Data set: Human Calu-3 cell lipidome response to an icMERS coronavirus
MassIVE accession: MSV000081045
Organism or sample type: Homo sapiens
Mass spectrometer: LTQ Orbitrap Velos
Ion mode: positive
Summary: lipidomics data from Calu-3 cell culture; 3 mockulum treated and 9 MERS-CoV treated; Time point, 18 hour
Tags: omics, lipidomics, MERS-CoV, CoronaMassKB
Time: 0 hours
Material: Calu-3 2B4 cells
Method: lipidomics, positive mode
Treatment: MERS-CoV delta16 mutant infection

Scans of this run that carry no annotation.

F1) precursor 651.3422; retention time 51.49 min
634.336	100
633.171	11
595.539	3
341.373	11
322.038	43
295.289	85
277.323	10

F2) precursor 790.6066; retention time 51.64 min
732.691	100
732.070	6
692.602	5
649.625	17
605.648	27
604.663	4
603.674	4
184.025	13

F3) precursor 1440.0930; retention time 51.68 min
747.718	14
746.713	13
734.652	20
733.693	100
732.755	92
721.693	12
720.698	12
708.667	16
707.685	90
706.726	85

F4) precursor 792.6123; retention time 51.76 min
609.485	12
587.504	8
186.078	3
185.077	10
184.073	100
146.982	21
125.000	4

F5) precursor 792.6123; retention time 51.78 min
774.609	5
734.645	100
733.554	52
694.599	3
651.602	9
609.594	7
607.686	9
183.979	10

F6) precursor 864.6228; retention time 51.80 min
806.720	30
805.678	3
702.627	7
679.644	27
653.739	16
540.639	100
522.701	11

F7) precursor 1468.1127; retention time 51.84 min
1408.182	6
917.766	7
749.794	7
748.764	13
747.680	8
736.650	13
735.676	57
734.646	100
733.658	92
732.657	34

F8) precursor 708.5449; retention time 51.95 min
186.077	11
185.077	24
184.073	100

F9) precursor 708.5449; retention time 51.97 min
185.995	10
185.014	27
184.028	100

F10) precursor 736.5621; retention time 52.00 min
187.081	6
186.078	27
185.077	27
184.073	100

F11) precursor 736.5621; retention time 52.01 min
187.001	8
186.027	30
185.017	30
184.013	100

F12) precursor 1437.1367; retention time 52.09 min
915.627	90
746.592	10
732.595	100
719.692	3
705.641	59
704.776	3

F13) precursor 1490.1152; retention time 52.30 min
1431.174	6
941.694	6
915.711	4
772.679	13
758.664	100
746.696	13
732.683	91

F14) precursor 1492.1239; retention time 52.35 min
773.712	13
772.639	13
760.678	27
759.678	100
758.664	87
747.706	12
746.692	13
734.664	20
733.666	88
732.668	89

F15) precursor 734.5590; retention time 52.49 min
186.013	10
185.013	29
184.016	100

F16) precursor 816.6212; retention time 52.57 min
799.904	4
758.609	37
757.620	11
718.619	9
675.659	5
631.644	100
630.675	15
629.703	17
605.608	11
183.983	18

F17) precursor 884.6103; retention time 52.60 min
866.958	35
850.909	28
826.719	23
824.665	100
699.654	25
630.487	40
600.578	24
504.520	52
459.405	20
184.119	19

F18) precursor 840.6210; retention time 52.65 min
782.726	65
781.492	5
699.829	3
655.678	100
654.631	17
653.676	6
641.885	6

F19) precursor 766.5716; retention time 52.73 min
625.588	88
624.614	31
623.572	7
183.999	100

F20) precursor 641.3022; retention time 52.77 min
624.292	100
623.592	28
339.976	33
267.177	79
249.184	5

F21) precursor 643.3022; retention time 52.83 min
626.220	100
625.037	8
569.794	4
341.947	16
341.104	5
340.042	5
269.274	14
268.291	9
267.169	39

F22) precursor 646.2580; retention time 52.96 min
629.543	100
628.657	54
627.657	62
402.686	17
364.285	17
360.340	21
343.320	20
342.381	32
305.292	18
172.178	17

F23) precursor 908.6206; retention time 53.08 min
891.885	12
890.780	43
886.215	12
874.975	20
848.687	38
723.686	29
722.575	100
527.364	14
526.369	12
364.400	27

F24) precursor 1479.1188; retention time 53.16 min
773.705	15
772.697	10
760.682	33
759.701	100
758.710	75
735.687	15
734.713	12
722.669	24
721.685	86
720.713	75

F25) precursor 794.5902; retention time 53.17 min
735.734	3
653.658	40
652.724	8
651.725	10
609.639	10
607.626	7
186.041	5
185.023	15
183.994	100

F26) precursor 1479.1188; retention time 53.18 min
1420.186	6
941.753	6
773.729	7
772.732	15
759.707	61
758.705	100
735.705	6
734.712	15
721.697	45
720.668	94

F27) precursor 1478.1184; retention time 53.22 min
1419.166	6
941.773	6
903.766	5
772.743	12
758.691	100
734.744	12
720.672	87

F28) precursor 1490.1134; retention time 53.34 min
1431.201	6
941.789	5
915.833	5
772.709	14
758.676	100
746.787	13
732.648	89

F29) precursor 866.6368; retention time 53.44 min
849.811	9
809.798	100
808.854	24
767.633	5
725.799	4
684.556	4
682.785	40
681.736	5
656.612	22
489.562	4

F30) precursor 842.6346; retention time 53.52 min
824.822	3
784.652	20
783.715	5
657.677	100
656.678	19
655.686	11
183.978	22

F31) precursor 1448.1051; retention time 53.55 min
941.697	8
873.691	4
773.678	5
772.674	15
759.651	34
758.653	100
705.708	3
704.664	11
691.647	24
690.653	81

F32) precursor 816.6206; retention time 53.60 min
718.488	14
631.564	21
605.550	19
389.302	3
184.073	100
125.000	5

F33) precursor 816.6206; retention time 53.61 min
758.613	7
757.606	5
718.523	10
675.539	21
631.647	100
630.741	7
629.655	6
617.583	4
605.574	31
183.971	5

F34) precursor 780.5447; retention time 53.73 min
780.550	11
721.478	22
597.485	44
575.504	15
184.073	100
146.982	25

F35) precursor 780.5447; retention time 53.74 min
721.610	100
597.662	19
184.041	14

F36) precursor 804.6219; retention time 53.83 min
746.603	27
745.550	13
649.578	9
605.594	100

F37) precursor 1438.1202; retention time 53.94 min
1379.238	6
929.796	11
760.721	15
747.684	13
746.702	80
706.749	11
692.710	100
691.854	13
690.718	10

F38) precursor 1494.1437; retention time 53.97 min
1434.164	3
930.817	8
929.720	5
762.737	5
761.676	15
760.680	13
748.663	27
747.675	100
746.695	82

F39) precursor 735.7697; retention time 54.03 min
718.597	3
387.305	7
376.286	10
369.432	100
350.280	14

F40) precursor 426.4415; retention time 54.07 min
409.494	70
408.473	100
396.469	27
391.424	24
370.384	14
352.411	13
297.153	7
259.304	35
242.844	11
198.224	15

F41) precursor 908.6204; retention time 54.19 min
891.726	11
890.877	19
874.884	18
873.908	13
849.674	22
848.591	100
768.687	11
626.393	10
528.573	25
310.322	10

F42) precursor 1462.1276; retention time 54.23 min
1404.194	10
930.854	6
761.693	11
760.682	17
747.656	79
746.699	100
731.690	9
730.691	13
717.657	78
716.662	87

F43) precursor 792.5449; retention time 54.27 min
651.597	100
607.641	10
606.629	5
184.006	14

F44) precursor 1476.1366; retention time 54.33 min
967.751	10
798.782	15
784.712	85
759.740	9
758.692	12
718.695	10
717.710	9
716.704	7
706.683	11
692.688	100

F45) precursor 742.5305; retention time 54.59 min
683.570	5
682.575	11
601.605	100
184.009	23

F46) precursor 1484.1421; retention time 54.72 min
1425.199	6
949.678	9
901.751	5
780.662	15
767.629	10
766.631	80
732.736	12
718.644	100
717.683	8
716.628	7

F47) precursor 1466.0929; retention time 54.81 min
918.777	30
917.693	31
748.752	40
747.726	48
746.664	48
734.709	96
732.701	64
720.658	36
719.680	100
718.707	59

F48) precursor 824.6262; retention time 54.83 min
766.622	19
765.525	4
742.710	11
726.761	5
683.654	5
639.653	64
625.640	21
186.053	7
184.990	30
183.996	100

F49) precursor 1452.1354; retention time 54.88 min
1393.172	6
917.651	10
901.657	3
748.669	13
735.571	5
734.602	68
732.670	11
718.639	100
717.825	7
716.603	3

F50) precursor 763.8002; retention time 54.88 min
665.457	4
382.404	100
186.078	12
185.077	19
184.073	70

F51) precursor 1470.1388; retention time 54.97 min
185.077	13
184.073	100
125.000	12
98.984	4

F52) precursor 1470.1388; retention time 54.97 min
1410.094	4
918.741	6
917.770	5
750.788	3
749.723	16
748.741	12
736.666	21
735.686	100
734.688	82

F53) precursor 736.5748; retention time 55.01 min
186.078	10
185.077	25
184.073	100

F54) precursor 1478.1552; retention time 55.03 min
943.681	10
774.682	14
760.664	75
744.697	51
743.713	18
742.664	11
735.634	13
734.683	41
732.712	11
718.685	100

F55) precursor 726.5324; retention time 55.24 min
708.661	26
707.630	32
667.655	3
601.676	7
366.334	35
365.313	100
364.335	87
363.379	15
362.327	32
361.325	23

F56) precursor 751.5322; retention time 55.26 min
734.733	3
693.621	3
611.638	100
610.715	13
609.658	10
583.613	8
391.404	3
390.400	6
365.328	3
364.378	4

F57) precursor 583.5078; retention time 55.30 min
565.586	28
509.588	9
491.543	20
287.314	7
285.202	14
279.236	100
277.289	7
269.202	19
267.244	8
203.072	9

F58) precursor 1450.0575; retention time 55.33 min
1391.386	20
947.958	27
760.624	91
726.602	54
725.733	100
724.662	65
690.493	82
584.566	17
365.386	22
364.271	40

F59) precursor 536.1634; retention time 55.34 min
415.037	50
359.029	11
344.976	15
341.018	15
326.966	12
299.062	71
281.051	100
221.084	13
149.045	48
147.066	13

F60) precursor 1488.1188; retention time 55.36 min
1429.185	19
1426.268	12
784.611	10
782.662	72
770.821	13
746.703	13
744.809	100
742.895	12
728.845	10
669.769	12
